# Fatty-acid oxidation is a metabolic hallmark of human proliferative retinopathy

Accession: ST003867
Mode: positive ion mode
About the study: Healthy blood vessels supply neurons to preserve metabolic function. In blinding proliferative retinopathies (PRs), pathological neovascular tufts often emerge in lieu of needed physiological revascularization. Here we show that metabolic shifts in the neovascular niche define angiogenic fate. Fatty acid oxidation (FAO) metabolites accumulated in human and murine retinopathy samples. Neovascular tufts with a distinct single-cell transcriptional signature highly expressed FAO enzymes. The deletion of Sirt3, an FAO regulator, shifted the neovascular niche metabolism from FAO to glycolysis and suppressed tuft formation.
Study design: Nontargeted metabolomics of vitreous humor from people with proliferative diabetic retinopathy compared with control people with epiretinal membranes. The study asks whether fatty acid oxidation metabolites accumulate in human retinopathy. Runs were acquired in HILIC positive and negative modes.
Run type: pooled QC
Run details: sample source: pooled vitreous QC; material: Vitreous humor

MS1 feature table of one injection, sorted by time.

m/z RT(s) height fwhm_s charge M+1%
210.882 461 2.2e5 4 - -
510.784 461 2.0e5 6 - -
376.807 461 1.8e5 3 - -
233.079 461 1.5e5 8 - -
626.693 461 1.4e5 3 - -
277.105 461 1.3e5 7 - -
546.728 461 1.2e5 3 - -
694.681 461 1.1e5 4 - -
710.655 461 1.1e5 3 - -
79.990 461 1.0e5 5 - -
112.896 461 9.7e4 6 - -
712.652 461 9.5e4 3 - -
458.770 462 1.4e6 3 1 6
542.732 462 1.1e6 3 1 8
442.796 462 7.3e5 4 1 6
374.809 462 4.5e5 4 - -
294.844 462 3.4e5 3 - -
279.939 462 3.0e5 5 - -
363.900 462 2.9e5 4 - -
126.921 462 1.7e5 5 - -
252.046 462 1.7e5 5 - -
610.719 462 1.6e5 4 - -
214.850 462 1.4e5 5 - -
347.926 462 1.3e5 6 - -
365.898 462 8.9e4 4 - -
189.052 462 8.9e4 12 - -
179.982 463 4.6e5 4 - -
180.003 463 3.9e5 8 - -
349.884 463 3.4e5 4 - -
321.131 463 1.4e5 7 - -
351.883 463 1.0e5 4 - -
201.089 463 9.9e4 6 - -
166.951 463 8.8e4 13 - -
120.066 463 1.6e6 5 1 4
74.060 463 7.4e5 8 1 4
102.055 463 4.4e5 6 - -
265.923 463 3.4e5 4 - -
104.071 463 2.3e5 5 - -
130.086 464 5.6e5 2 1 11
167.074 464 3.6e5 4 - -
333.911 464 2.1e5 5 - -
255.063 464 1.2e5 10 - -
106.050 464 1.3e6 5 1 3
165.988 464 4.6e5 5 - -
562.327 464 3.3e5 4 1 34
212.842 464 1.7e5 5 - -
524.371 464 1.2e5 4 1 37
88.039 465 1.7e5 5 - -
88.112 466 2.1e5 5 - -
280.155 466 8.7e4 4 - -
560.312 466 9.0e4 4 1 33
149.023 467 6.9e5 26 - -
266.139 467 1.6e5 4 1 20
114.091 467 7.3e5 11 - -
118.065 467 6.8e5 29 - -
208.133 467 2.2e5 4 1 12
266.152 468 3.2e5 19 - -
115.087 468 1.9e5 5 - -
410.848 468 8.9e4 5 - -
188.068 468 2.2e5 4 - -
150.078 468 1.7e5 4 - -
304.102 468 1.4e5 4 1 14
150.113 469 7.9e5 4 1 6
172.094 469 2.0e5 4 - -
262.084 469 1.2e5 4 - -
214.095 469 9.9e4 28 - -
174.938 469 9.1e4 5 - -
104.107 469 2.2e5 5 - -
123.055 470 2.9e5 5 - -
255.098 470 2.4e5 4 1 14
164.128 470 1.8e5 5 - -
534.296 470 5.3e5 4 1 29
249.928 470 1.5e5 4 - -
301.942 471 5.1e5 5 1 6
317.916 471 3.5e5 5 - -
180.894 471 8.7e4 16 - -
134.019 471 1.4e6 3 1 3
344.984 471 1.1e6 4 1 7
285.968 471 4.7e5 6 - -
496.340 471 4.3e5 4 1 28
360.958 471 3.7e5 4 1 7
276.997 471 3.0e5 4 - -
388.026 471 2.2e5 3 - -
518.322 471 1.6e5 4 1 29
292.970 471 1.3e5 4 - -
233.954 471 1.2e5 5 - -
86.060 471 1.2e5 6 - -
524.001 471 1.1e5 3 - -
214.084 471 1.1e5 15 - -
329.010 472 1.1e6 4 1 7
313.036 472 4.8e5 4 1 8
372.052 472 3.1e5 3 1 9
261.023 472 2.7e5 4 - -
356.078 472 2.1e5 4 - -
245.049 472 1.5e5 4 - -
120.102 472 1.6e6 2 - -
269.994 473 2.8e5 5 - -
318.191 473 1.8e5 4 1 17
217.107 474 7.1e5 10 - -
245.054 474 4.6e5 4 1 10
